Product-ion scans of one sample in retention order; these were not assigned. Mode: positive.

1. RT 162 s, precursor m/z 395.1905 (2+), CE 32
70.029	7
72.081	62
84.044	50
84.081	29
88.039	9
101.071	17
102.055	21
110.071	6
129.102	100
134.045	20
181.061	19
199.072	7
222.124	7
226.123	12
227.064	12
239.151	24
240.134	40
257.158	7
262.139	42
284.086	9
337.150	39
355.161	57
372.187	25
373.172	51
383.157	14
390.199	26
489.267	6
546.287	9

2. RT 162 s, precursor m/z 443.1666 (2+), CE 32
84.045	7
84.081	9
102.055	10
110.071	9
124.039	5
129.102	4
141.066	14
159.077	14
187.072	8
226.102	14
226.599	6
235.108	5
260.613	6
283.615	16
284.112	9
292.621	13
350.136	23
350.636	4
376.647	22
377.143	8
385.655	16
386.160	6
403.649	5
425.651	6
434.163	10
434.658	4
443.167	100
584.229	5

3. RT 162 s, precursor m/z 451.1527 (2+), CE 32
70.029	17
72.081	11
84.045	38
84.081	44
102.055	37
110.071	49
124.039	22
129.103	36
141.066	45
143.058	17
159.076	63
187.072	55
262.141	12
291.603	12
311.083	14
358.121	23
375.631	11
377.648	11
384.634	31
393.643	12
399.144	10
399.641	16
403.710	12
424.140	11
433.145	15
442.147	37
442.751	26
451.151	100

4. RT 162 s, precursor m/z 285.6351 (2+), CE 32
60.056	10
70.065	22
84.044	6
95.061	3
102.055	6
110.071	100
111.075	4
112.087	10
156.077	49
157.109	4
199.108	4
221.104	5
227.102	4
241.130	12
249.098	7
254.121	3
256.111	5
258.156	6
262.633	11
267.108	9
269.122	3
276.629	4
277.124	4
285.635	93
387.199	20
415.195	16
416.192	4
433.204	4

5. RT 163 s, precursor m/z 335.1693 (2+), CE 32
70.065	4
72.081	24
83.061	2
84.044	4
102.055	4
110.071	74
111.075	3
112.087	3
142.098	3
156.077	44
185.102	3
221.102	3
239.150	18
241.130	6
249.098	3
256.178	6
267.109	3
269.124	3
312.167	14
312.669	4
326.165	5
326.659	4
335.171	100
357.224	5
385.219	6
486.266	11
487.269	3
514.262	10

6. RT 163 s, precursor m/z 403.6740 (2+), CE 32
70.065	6
72.081	7
84.044	7
84.081	6
110.071	30
112.087	4
115.086	3
129.103	8
132.052	3
156.077	11
178.059	5
187.107	9
215.100	3
239.151	3
241.130	4
284.668	4
307.103	3
335.145	22
335.645	6
346.163	10
346.663	5
370.170	3
395.161	3
403.673	100
532.273	6
647.296	8
669.325	4
784.356	5

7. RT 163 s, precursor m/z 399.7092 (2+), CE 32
72.081	25
83.060	3
84.044	22
84.081	21
101.071	6
102.055	7
110.072	100
111.074	4
129.103	39
130.050	25
147.077	28
195.084	13
216.135	7
239.152	7
256.175	4
290.160	4
303.166	4
308.170	4
312.166	21
326.167	7
385.214	5
391.194	4
394.207	23
394.534	7
395.685	4
399.707	42
486.271	5
514.266	7

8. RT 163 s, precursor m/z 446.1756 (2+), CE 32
70.065	7
72.081	10
83.060	6
84.044	34
84.081	12
87.056	6
88.040	7
101.071	8
102.055	5
110.072	100
111.075	5
129.102	9
130.050	17
136.074	6
147.076	9
164.118	8
209.139	17
237.136	9
435.227	5
436.698	8
437.197	11
437.688	5
441.207	9
441.445	8
446.175	33
545.256	5
568.264	5
869.353	5

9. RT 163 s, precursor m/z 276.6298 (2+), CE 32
85.029	7
86.097	35
87.031	4
88.040	16
97.029	9
99.044	5
127.039	13
128.107	6
132.102	32
140.107	5
143.058	9
144.102	12
161.069	10
164.107	7
182.118	10
186.113	5
194.117	4
198.114	5
200.128	18
210.113	16
212.128	35
228.123	26
230.139	100
231.142	9
246.134	14
248.149	15
258.134	88
259.139	10

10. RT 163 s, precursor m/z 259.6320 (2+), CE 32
70.065	24
72.081	29
84.045	36
84.081	99
85.028	32
86.097	38
88.040	38
99.044	18
102.055	22
127.086	29
129.101	29
130.051	33
143.058	19
144.062	18
146.027	52
147.113	22
148.060	23
159.122	26
164.899	17
165.111	17
183.913	17
187.109	76
211.115	47
213.070	19
213.131	69
286.152	22
304.161	100
403.232	17

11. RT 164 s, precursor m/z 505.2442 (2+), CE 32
84.044	8
84.081	5
101.071	4
110.072	20
112.087	3
114.055	3
129.067	2
129.102	8
141.066	5
159.077	19
218.151	2
221.103	4
249.099	3
270.109	7
403.722	3
404.214	5
412.730	3
431.272	8
438.723	3
447.726	3
461.723	3
474.242	4
474.741	5
483.249	100
483.751	42
505.244	16
568.329	9
696.389	4

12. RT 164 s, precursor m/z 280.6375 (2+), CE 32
56.050	5
70.066	4
72.081	3
73.047	3
84.044	29
84.081	3
102.055	4
110.073	5
112.087	3
116.071	4
158.093	3
175.119	10
185.094	3
198.114	4
216.123	10
244.118	10
258.625	3
262.128	15
263.132	2
265.021	7
266.999	6
280.638	7
283.030	16
286.151	3
299.062	100
304.162	11
415.194	3
433.205	12

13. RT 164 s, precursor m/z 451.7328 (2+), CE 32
84.045	9
84.081	10
86.096	13
102.055	5
110.072	100
129.102	7
138.066	4
141.066	8
155.093	13
159.077	8
187.071	5
210.112	8
249.099	7
255.134	5
266.124	10
384.637	4
386.187	4
403.713	11
404.213	5
409.713	17
410.216	8
424.723	8
425.218	6
433.728	23
434.229	8
442.152	6
442.731	53
443.233	20

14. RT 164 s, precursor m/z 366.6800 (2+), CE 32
70.029	39
70.065	79
71.069	15
72.081	39
84.045	42
84.081	27
87.055	13
96.044	12
101.071	14
102.055	41
110.072	23
116.071	62
117.075	15
124.040	23
129.103	36
130.087	13
138.055	18
141.066	82
147.112	14
159.077	100
185.056	13
187.071	52
257.161	15
258.145	33
431.263	15
501.230	12
502.244	17
546.289	55

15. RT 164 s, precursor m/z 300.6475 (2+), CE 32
55.054	16
70.065	15
72.081	90
84.044	63
84.081	78
102.056	23
110.072	53
129.102	29
130.051	48
130.086	45
136.076	45
141.065	15
147.076	59
147.114	26
159.077	15
213.123	19
266.020	17
267.018	11
276.091	11
282.052	100
283.047	52
284.033	33
285.027	15
303.058	18
310.141	29
358.120	16
361.515	11
367.180	11

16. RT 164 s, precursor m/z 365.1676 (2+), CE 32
70.029	39
70.065	100
84.045	6
87.055	25
88.040	10
110.072	16
112.087	7
115.051	10
116.071	85
129.140	6
157.062	7
184.073	7
185.054	15
196.061	6
230.078	10
255.110	9
272.137	7
300.110	9
308.623	11
339.629	6
348.142	10
357.148	6
386.208	11
484.180	8
501.235	30
598.231	10
615.266	15
616.240	9

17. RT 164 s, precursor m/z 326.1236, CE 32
55.055	17
72.081	65
84.045	12
84.081	12
88.039	19
97.028	8
107.049	21
110.071	48
119.050	18
123.044	32
127.039	8
135.067	8
136.075	32
141.064	7
144.065	11
147.044	20
148.075	13
159.076	23
160.075	8
165.055	50
182.082	19
224.092	8
236.089	11
248.089	10
262.107	16
280.118	72
308.112	55
326.121	100

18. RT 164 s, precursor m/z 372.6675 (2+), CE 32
70.065	98
84.044	31
84.081	47
86.097	14
87.055	36
88.040	24
101.071	17
102.055	18
110.072	66
116.071	61
120.081	17
129.102	100
136.041	9
136.076	16
154.050	46
199.072	11
216.098	23
226.079	11
239.149	18
240.136	32
308.088	12
326.125	10
336.084	21
355.640	24
356.143	16
386.217	10
501.237	38
630.283	10

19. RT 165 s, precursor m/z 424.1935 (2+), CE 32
72.081	28
84.044	29
84.081	23
96.044	10
101.071	14
102.055	36
124.039	27
129.102	59
134.046	11
141.066	73
159.076	100
187.072	65
222.124	6
226.120	7
239.150	20
240.136	23
262.141	29
272.120	6
331.165	9
337.147	6
355.163	9
372.186	9
373.171	21
400.184	6
415.188	7
546.288	8
661.316	36
662.316	9

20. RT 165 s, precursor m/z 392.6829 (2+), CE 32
70.065	4
72.081	9
88.039	5
102.055	3
110.071	74
112.087	4
127.087	3
156.077	45
187.108	18
215.102	4
239.148	7
241.130	5
249.101	4
267.107	4
312.164	3
312.675	4
335.168	28
335.671	11
357.224	3
369.680	6
371.198	4
383.674	4
392.683	100
486.263	6
500.246	3
514.260	4
601.292	4
629.273	4

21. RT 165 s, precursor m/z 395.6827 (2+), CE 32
72.081	47
84.045	34
84.081	24
88.039	11
101.071	18
102.055	21
129.102	100
134.045	13
139.051	5
157.097	7
181.061	23
199.072	16
222.124	7
226.121	10
227.066	21
239.151	22
240.134	33
257.163	5
262.140	34
319.140	5
337.151	45
338.154	5
355.161	30
372.187	21
373.172	42
383.157	8
390.198	23
546.286	10

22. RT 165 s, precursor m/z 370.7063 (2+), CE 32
84.081	16
86.097	35
87.055	15
110.072	100
129.102	24
132.102	7
138.066	6
155.093	18
166.087	3
187.108	4
212.095	7
229.120	4
246.144	4
249.096	14
266.125	21
296.153	5
296.649	12
305.155	10
305.652	9
314.164	17
314.663	5
347.708	6
348.198	9
353.188	5
361.701	5
362.196	15
370.706	79
495.268	7

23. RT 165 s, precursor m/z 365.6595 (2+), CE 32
70.029	32
70.065	100
74.060	12
84.045	18
84.081	10
87.055	29
88.040	14
110.071	48
112.087	9
115.051	7
116.071	61
129.140	7
138.054	6
156.078	21
184.073	5
185.057	10
212.109	6
255.109	10
348.150	9
348.633	7
386.206	9
396.154	5
440.670	6
501.234	18
581.191	7
598.230	11
615.258	9
616.248	12

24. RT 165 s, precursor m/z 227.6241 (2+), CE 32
86.097	15
87.055	16
99.056	31
108.044	5
110.071	33
114.055	8
124.039	70
127.050	6
129.066	9
156.077	100
157.080	5
164.107	7
182.118	46
183.912	35
189.592	6
192.981	6
198.107	6
201.924	8
210.114	7
210.598	17
210.990	8
213.921	6
230.003	5
237.124	11
250.118	9
251.153	10
269.161	44
270.162	5

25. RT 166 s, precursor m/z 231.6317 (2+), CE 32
60.045	29
70.029	56
74.024	13
84.081	31
86.097	52
88.039	11
99.044	9
106.050	53
117.055	7
129.102	100
136.905	8
144.103	6
165.114	8
170.914	7
173.080	20
183.912	27
188.925	8
197.165	7
198.124	9
199.943	9
201.922	7
213.132	7
213.924	9
217.954	10
226.119	22
244.132	17
260.199	12
347.229	29

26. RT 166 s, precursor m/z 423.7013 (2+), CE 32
72.081	30
84.045	26
84.081	28
87.055	7
88.039	6
96.044	11
101.071	11
102.055	37
124.040	24
129.102	64
134.045	12
141.066	74
159.077	100
187.072	64
226.120	11
239.150	20
240.135	30
254.114	6
262.140	35
331.160	11
337.151	8
355.160	9
372.188	10
373.174	16
390.198	13
546.292	11
660.326	9
661.313	33

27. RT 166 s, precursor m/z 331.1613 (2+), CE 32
70.065	23
72.081	63
84.044	82
84.081	16
88.039	15
102.055	68
112.087	15
115.087	12
129.102	53
130.050	37
147.076	10
148.061	20
157.109	15
183.113	100
201.123	10
211.107	23
226.118	16
239.151	14
240.134	16
241.082	10
304.146	12
367.210	37
373.172	19
397.183	33
415.194	10
433.204	19
468.262	19
496.252	32

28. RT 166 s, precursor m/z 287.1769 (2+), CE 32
60.056	3
70.065	11
71.049	3
84.044	13
86.096	14
102.055	6
112.087	7
115.087	4
154.061	5
166.114	6
175.119	8
181.098	3
192.105	4
209.093	4
213.118	3
221.630	9
222.123	7
222.657	9
225.645	7
230.635	68
231.136	14
248.647	8
269.124	3
269.658	3
272.172	3
278.171	8
278.666	7
287.177	100

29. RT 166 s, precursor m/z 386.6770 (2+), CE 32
72.081	52
84.045	21
84.081	28
88.039	10
101.071	13
110.072	5
129.102	100
130.106	5
134.045	14
157.097	6
181.061	13
199.072	7
222.124	6
226.119	12
227.066	16
239.150	18
240.134	29
262.140	28
319.138	4
337.151	51
338.153	5
355.161	31
356.163	4
372.187	19
373.173	36
374.174	5
383.154	8
390.200	18

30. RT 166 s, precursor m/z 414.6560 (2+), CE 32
84.045	23
84.081	22
88.039	8
102.056	10
110.071	23
129.102	12
226.102	28
226.596	16
274.609	6
275.104	7
283.614	18
284.106	15
292.621	15
330.125	9
330.619	13
339.133	41
339.626	34
340.124	11
348.138	50
348.634	17
350.135	8
357.143	7
387.642	8
396.648	22
397.142	14
405.651	100
406.149	38
414.657	53

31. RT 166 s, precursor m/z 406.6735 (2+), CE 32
72.081	20
84.044	32
84.081	19
88.039	6
101.071	13
102.055	27
110.071	7
129.102	45
134.045	6
181.061	8
199.071	8
227.066	15
239.150	9
240.134	14
262.141	10
279.145	6
324.165	6
337.150	15
342.150	7
355.161	14
373.176	9
383.155	7
397.668	58
398.171	24
406.674	100
435.236	10
568.273	9
772.347	10

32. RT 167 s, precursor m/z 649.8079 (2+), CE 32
110.072	24
129.102	4
159.078	3
169.098	4
175.121	3
187.109	3
187.144	3
215.104	7
253.094	4
381.138	6
392.707	5
404.233	5
519.253	3
525.248	3
532.326	6
542.762	11
543.272	5
585.765	6
596.620	12
596.946	8
597.286	5
600.268	5
640.805	6
641.298	6
647.348	4
649.809	100
656.314	2
784.391	5

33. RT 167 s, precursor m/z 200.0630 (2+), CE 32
50.030	12
50.034	9
69.070	14
70.065	9
72.044	10
84.044	21
84.081	11
85.028	21
86.097	39
98.097	100
110.095	10
114.054	15
116.054	14
126.055	12
128.107	42
129.043	10
144.067	41
151.556	16
154.159	17
156.050	13
158.016	11
158.081	12
164.564	89
173.569	36
182.087	12
182.119	36
183.912	56
201.924	27

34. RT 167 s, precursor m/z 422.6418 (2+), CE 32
72.081	26
84.045	77
84.081	100
88.039	24
102.055	47
110.072	56
129.066	16
129.102	66
134.045	15
137.046	15
224.038	16
287.177	23
287.680	41
288.179	37
300.607	17
311.083	16
338.110	18
338.608	17
347.120	38
356.120	28
395.626	17
396.125	18
404.632	59
405.112	25
409.082	18
413.635	88
414.141	35
470.240	15

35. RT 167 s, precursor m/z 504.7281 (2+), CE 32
72.081	40
84.044	31
84.081	23
96.044	12
101.071	16
102.055	34
110.072	17
124.039	20
129.102	43
141.066	71
159.077	100
187.072	63
210.113	26
226.121	15
247.071	13
255.135	12
337.152	9
403.182	31
406.185	11
412.185	20
456.706	12
462.705	23
463.206	11
483.250	25
487.214	19
496.217	17
534.242	24
805.353	24

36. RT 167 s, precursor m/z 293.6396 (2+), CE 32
86.096	12
88.039	2
127.039	3
128.107	2
132.102	8
136.076	3
140.108	3
144.103	3
152.107	2
158.118	5
159.028	2
164.108	3
182.119	4
186.114	3
198.113	5
200.129	8
210.113	12
212.128	13
218.139	2
228.123	13
230.139	43
230.193	2
246.133	9
248.151	11
258.134	45
276.144	100

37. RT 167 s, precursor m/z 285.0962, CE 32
84.044	2
110.071	6
129.103	2
152.057	89
153.025	2
153.059	100
156.077	3
268.981	3

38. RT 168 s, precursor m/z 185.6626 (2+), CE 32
58.066	6
70.065	4
72.081	3
84.044	13
84.081	8
85.076	19
86.096	10
96.044	3
97.028	2
98.060	3
98.594	5
102.055	4
110.071	3
112.112	100
113.115	6
126.055	40
129.139	27
130.123	7
138.055	20
144.065	16
156.077	3
156.149	3
158.118	76
159.121	5
168.065	6
177.150	4
213.207	4
313.260	5

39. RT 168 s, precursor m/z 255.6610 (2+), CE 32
70.065	8
72.081	38
83.060	4
84.045	11
84.080	5
110.071	69
112.087	5
118.086	5
123.055	4
133.591	13
140.082	5
147.587	17
153.600	14
156.593	7
183.124	9
206.127	100
206.628	19
211.155	5
224.146	4
225.126	4
240.430	4
255.661	90
274.187	6
277.139	8
294.167	6
312.185	4
373.255	14
411.247	7

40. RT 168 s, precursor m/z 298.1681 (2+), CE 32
70.065	3
73.046	3
84.044	7
102.054	3
110.072	3
115.087	3
136.076	7
175.121	3
265.019	3
266.022	5
267.996	4
269.124	3
281.051	18
282.052	21
283.033	8
284.030	14
285.023	2
288.203	2
298.170	26
300.062	100
301.060	15
400.232	5
442.252	8
443.247	3
556.318	2
573.346	17
574.348	5

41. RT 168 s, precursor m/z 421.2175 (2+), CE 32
70.065	3
84.044	7
84.080	7
86.096	6
88.039	4
102.054	3
110.071	14
112.113	2
112.828	2
129.102	5
137.045	5
156.076	2
222.654	5
230.635	28
231.137	3
274.570	2
278.170	4
287.177	100
287.677	22

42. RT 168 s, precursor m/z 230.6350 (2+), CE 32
60.056	7
70.065	40
84.045	35
86.096	15
98.097	9
102.055	11
112.087	28
115.086	9
116.071	17
128.107	10
136.590	10
154.061	12
166.114	26
175.119	65
181.098	8
192.106	37
196.060	14
200.619	8
209.092	13
212.130	8
213.122	14
221.630	25
222.123	20
230.635	100
269.125	13
272.171	11
286.150	9
304.163	11

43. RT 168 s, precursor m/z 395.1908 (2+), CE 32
72.081	47
80.810	7
84.044	36
84.081	29
86.690	6
88.039	9
101.071	14
102.055	20
113.956	5
129.102	100
134.044	10
157.098	8
181.061	20
199.072	18
226.120	8
227.069	26
239.150	21
240.135	33
262.141	35
273.645	7
337.150	46
355.162	30
372.187	20
373.172	47
383.158	8
390.197	20
546.287	10

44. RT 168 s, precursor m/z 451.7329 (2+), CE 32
84.045	4
84.081	5
86.097	12
110.071	100
129.102	5
138.066	6
152.083	4
155.094	7
178.134	8
210.113	5
223.156	26
249.101	4
251.150	30
266.125	6
290.161	6
339.143	3
403.710	6
404.215	4
409.708	11
410.213	4
416.205	4
424.233	7
424.719	6
433.724	15
434.216	19
442.728	32
443.228	13
451.739	3

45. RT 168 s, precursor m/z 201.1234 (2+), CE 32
70.065	6
73.028	9
84.080	7
84.959	11
86.096	100
98.023	11
100.039	10
112.112	7
136.931	17
138.092	14
141.102	37
144.998	9
154.942	19
156.103	50
159.014	44
172.952	19
173.048	15
182.903	7
183.114	17
183.911	9
184.097	18
186.966	17
187.019	8
251.958	5
268.120	6
292.650	6
377.891	6

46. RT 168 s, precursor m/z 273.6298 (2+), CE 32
70.065	16
72.081	28
81.033	11
84.044	30
84.081	100
86.097	11
110.072	36
118.086	16
121.028	52
128.071	21
129.102	38
130.050	29
130.086	81
150.055	13
151.040	14
152.071	25
166.049	11
167.035	47
179.033	17
196.060	21
197.046	37
202.912	14
210.113	55
215.056	11
225.125	14
232.084	14
255.133	19
258.902	16

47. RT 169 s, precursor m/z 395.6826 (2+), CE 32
72.081	44
74.022	4
84.045	35
84.081	21
88.039	9
101.071	16
102.055	20
110.071	5
129.102	100
134.045	15
139.050	6
181.061	21
199.070	13
226.120	8
227.069	22
239.151	23
240.134	35
262.141	33
284.088	6
319.139	7
337.147	39
338.157	8
355.162	26
372.190	19
373.169	38
383.156	10
390.198	18
546.286	10

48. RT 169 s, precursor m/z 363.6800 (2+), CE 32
84.044	100
101.071	23
102.055	15
110.071	80
129.066	15
130.050	77
138.067	8
147.077	79
178.134	14
223.155	49
240.098	7
241.081	27
251.150	53
258.108	9
281.640	10
290.162	10
310.104	10
323.652	7
337.647	12
346.161	20
346.663	10
365.194	16
434.215	19
451.243	8
452.227	16
469.248	9
562.276	7
580.281	11

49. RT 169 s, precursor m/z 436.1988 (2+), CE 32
72.081	7
110.071	87
112.087	4
187.108	18
225.098	5
239.153	5
241.129	5
243.109	4
312.167	9
326.165	4
335.167	4
360.676	4
369.680	36
370.180	12
371.203	5
378.685	21
379.187	5
383.677	17
384.178	5
392.683	10
427.193	20
427.693	9
436.199	100
486.267	6
500.250	4
514.262	6
601.294	6
629.292	10

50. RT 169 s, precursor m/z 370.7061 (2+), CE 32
84.081	13
85.076	12
86.096	33
87.056	12
110.072	100
112.087	6
112.112	22
129.103	26
129.138	27
132.102	6
155.094	18
212.096	6
213.208	13
229.121	6
241.129	11
242.186	28
249.096	14
266.125	21
296.155	6
296.648	10
305.155	10
305.653	8
314.164	12
348.198	7
353.189	8
362.194	13
370.706	88
495.266	6

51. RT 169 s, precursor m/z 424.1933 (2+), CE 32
72.081	31
84.044	29
84.081	24
96.044	11
101.071	14
102.055	36
110.072	17
124.040	22
129.102	67
134.045	9
141.066	76
152.083	13
159.077	100
187.071	60
226.118	9
239.150	17
240.135	24
247.154	7
251.150	9
262.139	28
272.124	7
275.149	7
372.192	11
373.171	16
390.197	11
406.215	10
546.280	9
661.313	32

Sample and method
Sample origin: Homo sapiens
Acquired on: Thermo Q Exactive HF-X Orbitrap
Study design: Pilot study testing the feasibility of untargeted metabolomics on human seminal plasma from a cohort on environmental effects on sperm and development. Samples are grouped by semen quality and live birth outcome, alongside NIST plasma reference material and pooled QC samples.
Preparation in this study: Seminal plasma (50 µL) extracted with methanol containing tryptophan-d5, dried, reconstituted in water-methanol; reversed-phase UPLC HSS T3 C18, Q Exactive HF-X Orbitrap.
Sample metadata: material: seminal plasma; clinical group: low semen quality; birth outcome: Not-live birth
Data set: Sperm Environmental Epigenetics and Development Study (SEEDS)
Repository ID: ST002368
